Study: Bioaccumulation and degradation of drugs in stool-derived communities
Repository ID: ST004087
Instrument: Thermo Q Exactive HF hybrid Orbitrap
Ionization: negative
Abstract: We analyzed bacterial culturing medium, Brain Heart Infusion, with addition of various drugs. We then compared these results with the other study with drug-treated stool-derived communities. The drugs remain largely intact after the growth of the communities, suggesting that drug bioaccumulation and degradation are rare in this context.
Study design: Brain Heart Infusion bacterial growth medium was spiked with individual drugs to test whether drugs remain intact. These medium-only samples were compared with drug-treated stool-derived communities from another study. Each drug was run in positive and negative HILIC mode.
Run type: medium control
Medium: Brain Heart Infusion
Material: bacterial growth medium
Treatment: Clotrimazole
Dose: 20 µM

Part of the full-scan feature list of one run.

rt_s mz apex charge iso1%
120 119.034 7.0e5 - -
120 113.024 4.6e5 - -
120 285.113 4.4e5 - -
120 456.233 4.0e5 1 22
120 414.200 3.5e5 - -
120 213.034 3.5e5 - -
120 363.129 3.3e5 - -
120 378.217 2.8e5 - -
120 112.962 2.4e5 - -
120 275.071 2.4e5 - -
120 404.171 2.3e5 - -
120 275.045 2.1e5 - -
120 169.097 2.0e5 - -
120 271.145 1.9e5 - -
120 98.035 1.9e5 - -
120 349.061 1.8e5 - -
120 62.283 1.8e5 - -
120 62.284 1.8e5 - -
120 431.192 1.7e5 - -
120 315.013 1.6e5 - -
120 464.182 1.5e5 - -
120 312.132 1.5e5 - -
120 229.098 1.4e5 - -
120 94.980 1.2e6 - -
120 184.072 8.0e5 1 8
120 298.130 4.6e5 1 16
120 368.194 4.2e5 1 21
120 211.028 2.8e5 - -
120 493.315 2.8e5 1 38
120 248.024 2.8e5 - -
120 250.133 2.4e5 - -
120 393.098 2.2e5 - -
120 388.209 2.1e5 - -
120 411.108 2.1e5 - -
120 530.239 1.8e5 1 40
120 258.052 1.7e5 - -
120 468.247 1.5e5 - -
120 586.419 1.4e5 - -
120 557.258 1.4e5 - -
121 367.105 4.6e5 1 19
